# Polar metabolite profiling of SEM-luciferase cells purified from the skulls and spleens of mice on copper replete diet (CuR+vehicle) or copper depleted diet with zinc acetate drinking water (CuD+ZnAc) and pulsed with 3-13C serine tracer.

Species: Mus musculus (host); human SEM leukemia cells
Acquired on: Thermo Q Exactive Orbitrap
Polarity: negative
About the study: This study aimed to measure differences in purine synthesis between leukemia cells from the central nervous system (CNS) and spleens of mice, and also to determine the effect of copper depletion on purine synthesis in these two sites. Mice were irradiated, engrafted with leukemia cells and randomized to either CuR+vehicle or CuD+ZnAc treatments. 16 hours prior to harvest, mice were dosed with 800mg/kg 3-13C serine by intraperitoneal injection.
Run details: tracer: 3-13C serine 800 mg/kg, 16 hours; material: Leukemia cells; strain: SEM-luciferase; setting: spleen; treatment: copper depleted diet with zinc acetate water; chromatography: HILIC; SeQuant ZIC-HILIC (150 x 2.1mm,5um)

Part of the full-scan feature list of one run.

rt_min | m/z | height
9.36 | 147.039 | 5.5e5
9.36 | 319.049 | 4.6e5
9.36 | 566.114 | 3.9e5
9.36 | 379.090 | 2.9e5
9.36 | 124.023 | 2.6e5
9.36 | 198.004 | 2.4e5
9.36 | 319.032 | 2.3e5
9.36 | 108.022 | 2.2e5
9.36 | 173.082 | 2.1e5
9.38 | 129.025 | 1.1e6
9.38 | 586.994 | 1.1e6
9.38 | 86.001 | 7.7e5
9.38 | 136.041 | 7.6e5
9.38 | 144.031 | 4.1e5
9.38 | 355.053 | 2.0e5
9.40 | 343.029 | 2.6e6
9.40 | 119.035 | 2.4e6
9.40 | 251.018 | 1.1e6
9.40 | 502.981 | 1.1e6
9.40 | 263.018 | 5.5e5
9.40 | 520.991 | 5.4e5
9.40 | 193.008 | 5.1e5
9.40 | 233.031 | 5.0e5
9.40 | 212.003 | 4.3e5
9.40 | 541.086 | 4.1e5
9.40 | 129.059 | 4.0e5
9.40 | 153.993 | 3.6e5
9.40 | 216.020 | 3.2e5
9.40 | 346.047 | 2.9e5
9.40 | 161.036 | 2.6e5
9.40 | 359.004 | 2.5e5
9.40 | 288.988 | 2.3e5
9.40 | 124.008 | 2.1e5
9.42 | 425.004 | 2.8e6
9.42 | 281.029 | 2.0e6
9.42 | 441.051 | 1.9e6
9.42 | 443.015 | 1.2e6
9.42 | 217.017 | 1.2e6
9.42 | 365.054 | 9.1e5
9.42 | 601.071 | 7.6e5
9.42 | 204.999 | 5.4e5
9.42 | 617.033 | 4.8e5
9.42 | 461.025 | 4.6e5
9.42 | 379.050 | 3.2e5
9.42 | 283.008 | 3.2e5
9.42 | 250.987 | 3.1e5
9.42 | 503.196 | 2.7e5
9.42 | 313.165 | 2.4e5
9.44 | 405.030 | 3.2e6
9.44 | 302.534 | 3.1e6
9.44 | 73.030 | 1.5e6
9.44 | 599.021 | 8.0e5
9.44 | 208.047 | 8.0e5
9.44 | 583.061 | 7.5e5
9.44 | 320.063 | 5.9e5
9.44 | 317.050 | 4.8e5
9.44 | 164.981 | 4.6e5
9.44 | 118.023 | 4.4e5
9.44 | 517.212 | 4.3e5
9.44 | 214.985 | 4.1e5
9.44 | 143.108 | 3.7e5
9.44 | 91.717 | 3.1e5
9.44 | 421.004 | 2.9e5
9.44 | 243.051 | 2.7e5
9.44 | 118.051 | 2.3e5
9.44 | 112.041 | 2.2e5
9.44 | 395.028 | 2.2e5
9.44 | 91.022 | 1.9e5
9.45 | 130.999 | 2.2e6
9.45 | 191.011 | 1.6e6
9.45 | 190.036 | 1.3e6
9.45 | 147.025 | 1.2e6
9.45 | 346.057 | 9.3e5
9.45 | 169.015 | 5.6e5
9.45 | 294.994 | 4.4e5
9.45 | 366.069 | 4.1e5
9.45 | 366.971 | 3.8e5
9.45 | 337.332 | 3.7e5
9.45 | 637.051 | 3.0e5
9.45 | 113.005 | 2.5e5
9.45 | 380.053 | 2.2e5
9.47 | 361.040 | 1.7e6
9.47 | 173.046 | 4.2e5
9.47 | 361.019 | 3.8e5
9.47 | 233.007 | 3.6e5
9.49 | 191.029 | 1.3e6
9.49 | 193.036 | 9.0e5
9.49 | 385.053 | 7.9e5
9.49 | 273.039 | 5.8e5
9.49 | 129.039 | 4.2e5
9.49 | 151.001 | 3.1e5
9.49 | 173.027 | 2.7e5
9.49 | 283.068 | 2.7e5
9.49 | 168.955 | 2.4e5
9.51 | 140.012 | 2.5e6
9.51 | 137.025 | 5.0e5
9.51 | 422.076 | 4.0e5
9.51 | 479.086 | 3.5e5
9.51 | 269.213 | 3.4e5
9.51 | 346.025 | 3.3e5
9.51 | 128.010 | 2.7e5
9.51 | 149.037 | 2.4e5
9.51 | 195.030 | 2.4e5
9.51 | 189.005 | 2.4e5
9.53 | 201.004 | 2.0e6
9.53 | 481.040 | 4.5e5
9.55 | 183.007 | 7.4e5
9.55 | 377.017 | 4.1e5
9.55 | 293.013 | 3.1e5
9.55 | 153.985 | 2.1e5
9.55 | 395.084 | 1.9e5
9.57 | 335.044 | 4.7e5
9.57 | 523.075 | 4.5e5
9.57 | 231.051 | 4.3e5
9.57 | 116.036 | 4.1e5
9.57 | 251.041 | 3.9e5
9.57 | 343.078 | 3.5e5
9.57 | 405.069 | 3.4e5
9.57 | 281.249 | 2.6e5
9.59 | 129.025 | 7.5e5
9.59 | 207.051 | 6.9e5
9.59 | 175.087 | 3.2e5
9.59 | 243.052 | 2.5e5
9.59 | 175.045 | 1.9e5
9.61 | 100.041 | 1.5e6
9.61 | 198.004 | 3.1e5
9.61 | 187.098 | 3.0e5
9.61 | 243.028 | 2.8e5
9.61 | 111.011 | 2.5e5
9.61 | 115.077 | 2.2e5
9.61 | 211.025 | 2.2e5
9.61 | 196.062 | 2.0e5
9.63 | 424.043 | 1.9e6
9.63 | 88.004 | 1.2e6
9.63 | 539.068 | 9.0e5
9.63 | 557.080 | 5.4e5
9.63 | 149.028 | 3.8e5
9.63 | 125.900 | 2.7e5
9.63 | 327.181 | 2.6e5
9.63 | 298.157 | 2.4e5
9.63 | 341.063 | 2.0e5
9.63 | 112.041 | 1.9e5
9.63 | 383.065 | 1.8e5
9.63 | 156.013 | 1.7e5
9.65 | 173.017 | 6.8e5
9.65 | 440.999 | 4.3e5
9.65 | 369.023 | 4.0e5
9.65 | 377.035 | 3.3e5
9.65 | 362.994 | 2.8e5
9.65 | 182.059 | 2.2e5
9.65 | 368.009 | 2.1e5
9.65 | 469.085 | 2.0e5
9.65 | 511.076 | 1.8e5
9.67 | 399.043 | 1.8e6
9.67 | 417.054 | 6.6e5
9.67 | 196.979 | 2.1e5
9.67 | 171.067 | 1.6e5
9.69 | 228.997 | 2.6e6
9.69 | 422.027 | 1.8e6
9.69 | 421.025 | 8.9e5
9.69 | 154.981 | 7.9e5
9.69 | 118.999 | 6.4e5
9.69 | 149.028 | 5.3e5
9.69 | 555.064 | 5.2e5
9.69 | 459.001 | 3.7e5
9.69 | 153.031 | 2.9e5
9.69 | 200.974 | 2.5e5
9.69 | 354.022 | 2.5e5
9.69 | 82.030 | 2.2e5
9.69 | 274.010 | 2.1e5
9.69 | 275.980 | 1.9e5
9.71 | 415.038 | 2.8e6
9.71 | 112.988 | 2.7e6
9.71 | 437.020 | 7.7e5
9.71 | 453.995 | 4.8e5
9.71 | 365.010 | 3.7e5
9.71 | 219.015 | 3.1e5
9.71 | 189.022 | 3.0e5
9.71 | 439.036 | 2.8e5
9.71 | 370.017 | 2.3e5
9.71 | 111.995 | 2.2e5
9.71 | 177.020 | 2.1e5
9.71 | 338.027 | 2.0e5
9.71 | 93.035 | 1.9e5
9.71 | 488.060 | 1.6e5
9.72 | 161.010 | 1.4e6
9.72 | 578.962 | 1.0e6
9.72 | 602.989 | 7.0e5
9.72 | 292.021 | 2.9e5
9.72 | 148.994 | 1.8e5
9.72 | 202.073 | 1.3e5
9.74 | 381.982 | 5.8e5
9.74 | 76.012 | 4.3e5
9.74 | 241.036 | 2.6e5
9.74 | 174.961 | 2.1e5
9.74 | 197.911 | 2.0e5
9.74 | 195.030 | 1.6e5
9.74 | 142.015 | 1.5e5
9.76 | 351.094 | 5.0e5
9.76 | 249.062 | 2.9e5
